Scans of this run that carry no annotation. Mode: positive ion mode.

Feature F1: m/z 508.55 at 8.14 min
# VERY STRONG [over 70%]
508.54 508.58
# MEDIUM [10 to 30%]
371.16 226.95 256.26 256.31
# WEAK [up to 10%]
506.57 238.26 392.80 284.30 408.35 476.30 158.97 474.30 505.82 366.25 325.11 439.15 490.54 306.89 343.07 101.04

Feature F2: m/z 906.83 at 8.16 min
# VERY STRONG [over 70%]
226.95
# STRONG [30 to 70%]
430.92 770.86
# MEDIUM [10 to 30%]
362.93 566.89 702.87 634.88 839.48 294.94 498.90 533.25 839.52 438.50 537.22 906.81 363.95 431.93 227.95 349.23
# WEAK [up to 10%]
224.65 838.83 455.33

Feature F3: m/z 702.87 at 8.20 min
# VERY STRONG [over 70%]
226.95
# STRONG [30 to 70%]
430.92 158.97
# MEDIUM [10 to 30%]
498.90 362.93
# WEAK [up to 10%]
227.96 566.88 363.93 431.91 294.94 417.23 89.72 702.87 699.65 567.03 346.17 200.01 700.77 247.17 345.18 565.38 634.00

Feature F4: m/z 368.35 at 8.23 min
# VERY STRONG [over 70%]
368.35 282.32
# STRONG [30 to 70%]
326.34 283.32
# MEDIUM [10 to 30%]
308.33 327.34
# WEAK [up to 10%]
284.33 312.33 252.88 298.30 235.06 293.28 128.15 329.35 297.15 368.30 301.21 253.88 183.25 101.06 309.33 320.44

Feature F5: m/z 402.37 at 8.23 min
# VERY STRONG [over 70%]
402.37
# STRONG [30 to 70%]
150.09
# WEAK [up to 10%]
283.26 337.24 135.09 152.09 252.89 80.32 132.06 132.08 333.16 131.07 395.61

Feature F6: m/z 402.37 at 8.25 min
# VERY STRONG [over 70%]
402.37
# MEDIUM [10 to 30%]
150.09
# WEAK [up to 10%]
132.08 71.53 133.09 105.08 235.13 135.08 200.95 302.32 402.05 283.25 250.01 334.25 268.85

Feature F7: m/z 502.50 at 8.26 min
# VERY STRONG [over 70%]
502.49
# STRONG [30 to 70%]
226.95
# MEDIUM [10 to 30%]
500.52 252.88 184.89
# WEAK [up to 10%]
158.97 159.97 260.28 502.34 502.71 499.80 280.27 320.85 409.60 461.46 301.86 368.80 437.19 212.10 227.00 90.98 404.39

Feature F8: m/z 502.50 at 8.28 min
# VERY STRONG [over 70%]
502.49
# MEDIUM [10 to 30%]
500.52 158.96
# WEAK [up to 10%]
226.95 252.88 502.40 227.95 500.36 197.98 301.16 432.93 330.17 362.92 292.63 228.95 502.35 294.95 295.96 431.91 463.21 500.31 369.27

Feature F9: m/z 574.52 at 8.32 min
# VERY STRONG [over 70%]
574.52
# MEDIUM [10 to 30%]
572.58
# WEAK [up to 10%]
541.35 436.98 397.14 230.92 572.64 304.23 574.60 438.15 558.24 226.97 306.89 533.02 243.94 480.53 263.18 492.54 265.90 261.03 336.94 372.17

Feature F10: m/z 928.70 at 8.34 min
# VERY STRONG [over 70%]
928.69
# STRONG [30 to 70%]
226.95
# MEDIUM [10 to 30%]
210.15 438.52 796.78 928.78 216.90 320.86 327.24 446.89 428.98 859.24
# WEAK [up to 10%]
379.94 608.42 456.87 431.91 494.56 626.84 865.62 399.21 684.79 702.84

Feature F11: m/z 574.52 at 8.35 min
# VERY STRONG [over 70%]
574.52
# MEDIUM [10 to 30%]
574.39 572.53
# WEAK [up to 10%]
571.38 387.08 567.49 371.17 489.60 206.16 219.07 303.22 303.88 414.80 158.96 282.11 494.56 507.02 297.23 369.09 284.29 304.99 263.17

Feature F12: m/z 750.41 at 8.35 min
# VERY STRONG [over 70%]
709.38 711.38
# STRONG [30 to 70%]
710.38
# MEDIUM [10 to 30%]
712.38 497.31
# WEAK [up to 10%]
226.95 693.34 362.93 313.27 495.57 747.86 750.41 655.31 746.85 713.40 709.52 653.32 442.88 497.70 158.97 493.33 694.35

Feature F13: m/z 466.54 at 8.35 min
# VERY STRONG [over 70%]
466.53
# MEDIUM [10 to 30%]
226.96 242.28 464.51 352.81
# WEAK [up to 10%]
108.09 158.96 233.03 311.16 408.44 464.30 172.11 446.46

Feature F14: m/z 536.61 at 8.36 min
# VERY STRONG [over 70%]
536.61
# MEDIUM [10 to 30%]
438.50 533.37 439.51 533.83 268.30
# WEAK [up to 10%]
534.57 280.31 534.84 205.09 438.46 500.28 519.79 285.33 533.31 529.86 215.07 284.34 303.14 492.56 263.12 269.31

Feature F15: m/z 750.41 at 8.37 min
# VERY STRONG [over 70%]
709.38
# STRONG [30 to 70%]
711.38 710.38 712.38
# MEDIUM [10 to 30%]
497.31 226.95
# WEAK [up to 10%]
693.34 695.35 747.85 746.84 313.28 748.87 653.31 498.30 494.56 499.32 158.97 694.35 710.58 654.32 489.91 710.30

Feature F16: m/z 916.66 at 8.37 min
# VERY STRONG [over 70%]
632.39
# STRONG [30 to 70%]
916.66 633.39
# MEDIUM [10 to 30%]
438.50 430.91 634.40 395.26
# WEAK [up to 10%]
439.51 226.95 278.14 505.28 490.29 440.52 238.14 136.04 378.19 301.17 454.93 100.11 591.31 851.51 913.61

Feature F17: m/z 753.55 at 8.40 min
# VERY STRONG [over 70%]
753.55 709.38 711.38 710.39
# STRONG [30 to 70%]
712.38
# MEDIUM [10 to 30%]
497.31 713.39 226.95 693.35
# WEAK [up to 10%]
313.27 711.17 362.92 696.37 751.54 695.34 714.39 751.50 498.32 655.32 653.32 447.90 728.79

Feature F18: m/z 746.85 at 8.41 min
# VERY STRONG [over 70%]
709.38
# MEDIUM [10 to 30%]
710.38 711.39 746.85
# WEAK [up to 10%]
693.35 226.95 270.32 494.57 158.97 430.91 200.96 695.34 391.28 710.47 712.25 744.82 216.93 471.11 313.16 362.93 703.88 379.27

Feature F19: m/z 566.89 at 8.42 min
# VERY STRONG [over 70%]
362.93
# STRONG [30 to 70%]
226.95 430.92 158.96
# MEDIUM [10 to 30%]
566.59 294.94 363.93 564.62
# WEAK [up to 10%]
362.79 566.62 548.52 431.92 520.58 298.31 498.90 564.60 522.63 265.18 523.59 216.92 563.65 564.35

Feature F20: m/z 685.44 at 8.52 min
# VERY STRONG [over 70%]
685.43
# WEAK [up to 10%]
226.95 617.51 683.43 336.93 495.57 566.90 685.58 362.93 616.63 497.27 480.76 265.13 56.18 305.28 683.29 265.97 496.26 505.80 636.48 510.95 575.84

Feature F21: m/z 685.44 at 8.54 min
# VERY STRONG [over 70%]
685.44
# WEAK [up to 10%]
226.95 665.46

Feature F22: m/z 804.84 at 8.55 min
# VERY STRONG [over 70%]
146.12
# MEDIUM [10 to 30%]
226.95 498.90
# WEAK [up to 10%]
362.93 147.12 430.91 158.96 243.92 74.74 567.90 136.13 226.26 100.11 294.94 634.50 128.95 146.35 570.53 634.88 589.49 147.09 431.91

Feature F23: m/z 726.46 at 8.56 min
# VERY STRONG [over 70%]
685.43
# STRONG [30 to 70%]
686.44
# MEDIUM [10 to 30%]
687.44
# WEAK [up to 10%]
688.44

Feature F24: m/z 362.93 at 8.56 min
# VERY STRONG [over 70%]
226.95
# STRONG [30 to 70%]
158.97
# WEAK [up to 10%]
363.18 180.99 159.97 286.32 361.17 218.67 221.12 124.09 229.08 90.98 294.93 321.98 361.27 227.96 238.14 360.36 326.22 360.33 193.01 250.88

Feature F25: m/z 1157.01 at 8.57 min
# VERY STRONG [over 70%]
494.57
# STRONG [30 to 70%]
495.57
# MEDIUM [10 to 30%]
226.95 1157.01
# WEAK [up to 10%]
498.90 430.92 362.93 496.57 294.94 158.96 1115.76 702.41 824.15 929.47 494.39 364.97 703.86 499.88 607.40 1082.17 495.74 497.43

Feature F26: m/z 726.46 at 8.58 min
# VERY STRONG [over 70%]
685.44
# STRONG [30 to 70%]
686.44
# MEDIUM [10 to 30%]
687.44

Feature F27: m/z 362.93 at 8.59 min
# VERY STRONG [over 70%]
226.95
# STRONG [30 to 70%]
158.97
# MEDIUM [10 to 30%]
227.96 294.94
# WEAK [up to 10%]
363.18 363.25 90.98 228.95 56.82 360.32 307.14 360.37 361.16 184.88 361.21

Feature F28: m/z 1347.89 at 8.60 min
# VERY STRONG [over 70%]
685.44
# STRONG [30 to 70%]
686.44
# MEDIUM [10 to 30%]
1347.89 687.44
# WEAK [up to 10%]
430.91 1347.98 703.45 634.89 1042.82 688.45 242.95 718.85 770.85 431.72 447.92 682.43 685.68 732.80 1037.23 227.95 686.33 1264.69

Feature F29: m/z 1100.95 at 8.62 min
# VERY STRONG [over 70%]
438.50
# STRONG [30 to 70%]
439.51
# MEDIUM [10 to 30%]
440.51 226.95 685.44 1100.93 430.91 362.92 770.87 441.32
# WEAK [up to 10%]
736.86 573.15 687.45 420.89 441.13 441.29 669.53 823.67 439.19 442.30 770.51 493.86

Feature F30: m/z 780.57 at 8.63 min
# VERY STRONG [over 70%]
122.10
# STRONG [30 to 70%]
685.44
# MEDIUM [10 to 30%]
118.12 686.44 123.09 362.92 118.09 430.92 279.43 375.24 453.29 115.12 80.50 122.94 226.95 216.93
# WEAK [up to 10%]
106.06 437.19 448.26 115.08 362.95 447.90

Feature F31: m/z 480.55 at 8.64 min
# VERY STRONG [over 70%]
480.55
# MEDIUM [10 to 30%]
480.63 313.14
# WEAK [up to 10%]
116.05 256.26 382.41 476.30 335.26 284.29 439.18 322.18 391.17 477.34 242.29 477.52 439.13

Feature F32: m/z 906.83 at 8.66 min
# VERY STRONG [over 70%]
226.95
# STRONG [30 to 70%]
430.91
# MEDIUM [10 to 30%]
634.88 839.50 840.50 702.86 842.50 362.92 566.89 498.91 770.86 771.85 685.44
# WEAK [up to 10%]
249.16 635.88 664.48 155.40 148.93 193.09 250.18 636.89 839.77

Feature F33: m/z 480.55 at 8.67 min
# VERY STRONG [over 70%]
480.55
# MEDIUM [10 to 30%]
439.13 441.31
# WEAK [up to 10%]
477.29 400.98 228.23 284.30 267.02 478.80 128.76 391.61 440.13 226.95 257.27 158.97 252.17 256.26 441.15 478.50

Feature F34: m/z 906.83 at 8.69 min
# VERY STRONG [over 70%]
226.95
# STRONG [30 to 70%]
634.88 839.49
# MEDIUM [10 to 30%]
362.92 158.97 566.89 438.49 702.87 294.95 430.91 500.97 583.27 840.49 244.09 243.20 838.91
# WEAK [up to 10%]
770.85 288.99 363.95 524.88 547.03 685.44

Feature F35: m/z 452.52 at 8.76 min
# VERY STRONG [over 70%]
452.52
# WEAK [up to 10%]
242.30 226.95 140.14 256.29 250.88 226.24 155.10 316.97 450.20 413.26 259.02 178.99

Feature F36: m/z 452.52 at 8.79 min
# VERY STRONG [over 70%]
452.52
# WEAK [up to 10%]
226.96 450.19 450.29 450.75 452.80 409.21 226.25 228.28 450.50 229.27 450.54 123.97 259.04 190.98 214.25 450.39 413.03 449.30 352.81

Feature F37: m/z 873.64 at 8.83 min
# VERY STRONG [over 70%]
616.40 226.95
# STRONG [30 to 70%]
873.63 362.19 617.39 430.92
# MEDIUM [10 to 30%]
262.14 566.89 362.93 228.95 498.90 492.30 702.86 158.97 210.14 327.89 592.82 227.97 662.11 490.30 618.39 215.09

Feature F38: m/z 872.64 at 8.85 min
# VERY STRONG [over 70%]
616.39
# STRONG [30 to 70%]
872.64
# MEDIUM [10 to 30%]
226.95 362.19 617.40 262.14 430.92 566.89 489.29 362.93 158.96
# WEAK [up to 10%]
480.55 363.20 498.91 634.41 490.30 618.41 226.36 554.36 491.30 204.09 120.04

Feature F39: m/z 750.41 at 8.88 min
# VERY STRONG [over 70%]
709.38 711.38
# STRONG [30 to 70%]
710.39
# MEDIUM [10 to 30%]
685.44 712.39 686.43 746.85 158.96 226.95 694.36 430.92 750.50
# WEAK [up to 10%]
465.21 151.15 692.49 311.93 362.94 709.51 713.37 718.85 450.34 570.82

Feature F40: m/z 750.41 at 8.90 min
# VERY STRONG [over 70%]
709.38
# STRONG [30 to 70%]
710.38 711.38 226.95 712.38
# MEDIUM [10 to 30%]
685.43 686.45 430.92 713.38 748.86 746.85
# WEAK [up to 10%]
458.84 747.85 362.28 512.28 693.35 158.96 386.21 447.91 748.57 294.94 432.91

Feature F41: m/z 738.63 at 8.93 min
# VERY STRONG [over 70%]
738.62 226.95
# MEDIUM [10 to 30%]
362.92 430.91 158.96 498.90 738.46 735.49 474.39 566.89 236.15 294.94 736.48 44.98 735.57
# WEAK [up to 10%]
500.39 634.88 482.38 431.91 540.88 736.03 228.96

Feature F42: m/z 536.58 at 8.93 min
# VERY STRONG [over 70%]
536.61
# MEDIUM [10 to 30%]
534.56 282.27 158.96 533.33 495.53
# WEAK [up to 10%]
268.30 515.18 536.43 533.83 497.02 522.57 269.32 303.94 469.92 532.85 243.94 356.20 532.32 533.53 291.27 357.16

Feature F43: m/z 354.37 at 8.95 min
# VERY STRONG [over 70%]
354.37
# MEDIUM [10 to 30%]
226.96
# WEAK [up to 10%]
338.36 286.99 299.31 299.33 102.09 315.10 158.96 209.21 242.98 271.30 286.13 352.13 49.64 352.35

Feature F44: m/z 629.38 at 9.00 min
# VERY STRONG [over 70%]
629.37
# MEDIUM [10 to 30%]
374.27 352.28 375.26 626.63 226.95 286.96
# WEAK [up to 10%]
140.11 158.12 626.92 598.89 158.97 216.91 469.87 625.65 626.30 125.10 123.08 177.16 305.89 376.27 599.41

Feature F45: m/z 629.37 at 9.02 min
# VERY STRONG [over 70%]
629.37
# MEDIUM [10 to 30%]
374.27
# WEAK [up to 10%]
352.28 158.96 627.51 375.27 625.63 626.65 626.62 172.12 618.06 430.92 629.30 226.95 255.17 179.07 352.83 570.86 225.08 375.32 243.94 264.93

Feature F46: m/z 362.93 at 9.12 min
# VERY STRONG [over 70%]
158.96 226.95
# MEDIUM [10 to 30%]
363.21
# WEAK [up to 10%]
146.12 363.17 362.69 111.53 235.13 360.36 90.98 135.09 294.94 363.28 317.18 59.89 192.89 159.97 361.28 205.59 227.96 363.25 156.99

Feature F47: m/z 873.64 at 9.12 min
# VERY STRONG [over 70%]
616.39
# STRONG [30 to 70%]
873.64 226.95 362.93 262.14 617.39 430.91
# MEDIUM [10 to 30%]
618.40 362.20 489.29 566.90 158.96 634.40 498.90
# WEAK [up to 10%]
634.91 321.26 567.89 363.23 365.20 871.54 491.30 534.26

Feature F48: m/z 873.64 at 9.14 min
# VERY STRONG [over 70%]
616.39
# STRONG [30 to 70%]
226.95 873.64
# MEDIUM [10 to 30%]
617.40 362.19 566.89 634.87 362.93 618.40 430.92 363.19 431.91 305.20 556.89 227.95 489.30
# WEAK [up to 10%]
573.38 619.40 635.38 201.00 228.96 158.96

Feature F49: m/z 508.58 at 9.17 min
# VERY STRONG [over 70%]
508.58
# MEDIUM [10 to 30%]
506.58 256.26 506.53 284.29 471.79 223.43 505.52
# WEAK [up to 10%]
250.89 498.91 212.12 254.28 505.49 270.31 284.41 442.15 508.29 371.16 505.34 97.10 226.95 152.96

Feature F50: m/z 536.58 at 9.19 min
# VERY STRONG [over 70%]
536.58
# MEDIUM [10 to 30%]
284.29
# WEAK [up to 10%]
521.58 533.55 270.32 492.56 200.04 187.97 396.90 534.56 532.86 354.39 530.44 261.47 493.43 533.83 256.26 371.16 285.29 429.89 534.33 271.29

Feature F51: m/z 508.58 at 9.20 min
# VERY STRONG [over 70%]
508.58
# MEDIUM [10 to 30%]
506.53 254.29 508.33
# WEAK [up to 10%]
508.46 256.26 175.94 277.78 283.34 255.28 306.89 335.26 191.12 268.30 505.49 174.10 226.96 227.95 306.31 130.16 270.98 406.30

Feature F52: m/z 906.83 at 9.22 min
# VERY STRONG [over 70%]
226.95
# STRONG [30 to 70%]
634.88 158.97
# MEDIUM [10 to 30%]
362.93 770.85 566.89 702.86 430.91 494.56 294.94 375.23 420.82 568.92 906.71 597.80 520.28
# WEAK [up to 10%]
838.84 404.23 840.47 227.95 358.24 760.85

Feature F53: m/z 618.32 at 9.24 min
# VERY STRONG [over 70%]
315.06 521.22 333.06 577.28
# STRONG [30 to 70%]
523.22 335.06 579.29 317.06
# MEDIUM [10 to 30%]
522.23 578.28 316.06 334.07 580.29 299.02 524.22 336.07 191.14 287.11 158.96 564.24 271.07
# WEAK [up to 10%]
318.05

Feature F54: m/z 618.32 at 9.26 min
# VERY STRONG [over 70%]
315.06 333.07 577.28
# STRONG [30 to 70%]
521.22 335.07 579.28 317.05 522.23
# MEDIUM [10 to 30%]
578.29 523.22 334.07 316.06 524.23 580.28
# WEAK [up to 10%]
562.25 318.06 618.43 287.11 563.25 577.39 191.14 336.07

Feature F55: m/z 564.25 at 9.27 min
# VERY STRONG [over 70%]
226.95
# STRONG [30 to 70%]
362.93 430.91
# MEDIUM [10 to 30%]
158.96 306.32 270.32 562.35 562.62 564.35 315.07 227.95 268.30 294.33 298.38
# WEAK [up to 10%]
282.32 493.14 510.56 564.60 317.05 561.53 562.40 363.93

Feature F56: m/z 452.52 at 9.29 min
# VERY STRONG [over 70%]
452.52
# WEAK [up to 10%]
259.03 452.82 450.46 135.05 226.95 254.27 300.32 382.30 243.29 337.84 256.26 259.30 450.25 452.30 413.27 452.40

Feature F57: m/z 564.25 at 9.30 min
# VERY STRONG [over 70%]
226.95
# STRONG [30 to 70%]
158.96 362.93 430.91 294.94 564.60
# MEDIUM [10 to 30%]
268.32 227.95 532.86 561.40 561.53 564.36 255.29 321.57 525.06 317.07 520.57 562.36
# WEAK [up to 10%]
243.95 495.86 560.47 268.30

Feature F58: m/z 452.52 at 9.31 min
# VERY STRONG [over 70%]
452.52
# WEAK [up to 10%]
188.10 282.32 452.81 104.29 385.18 450.33 452.29 452.40 296.33 371.16 267.14 336.92 354.79

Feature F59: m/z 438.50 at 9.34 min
# VERY STRONG [over 70%]
438.50
# MEDIUM [10 to 30%]
371.16
# WEAK [up to 10%]
106.95 301.20 214.26 372.17 282.32 438.57 200.21 438.79 398.13 436.28 438.25 410.25 270.31 438.46

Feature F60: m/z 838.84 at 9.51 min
# VERY STRONG [over 70%]
226.95
# STRONG [30 to 70%]
430.91 362.93
# MEDIUM [10 to 30%]
634.87 566.89 702.86 227.95 498.90 158.96 294.94
# WEAK [up to 10%]
704.60 635.87 838.83 668.52 536.60 372.16 505.02 673.89 569.01 640.94 228.96 702.95

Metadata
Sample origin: Cyanobacteria
Acquired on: maXis
Preparation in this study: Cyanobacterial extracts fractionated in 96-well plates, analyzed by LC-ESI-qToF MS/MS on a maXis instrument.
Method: LC-ESI-qToF MS/MS, maXis
Data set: Cyanobacteria
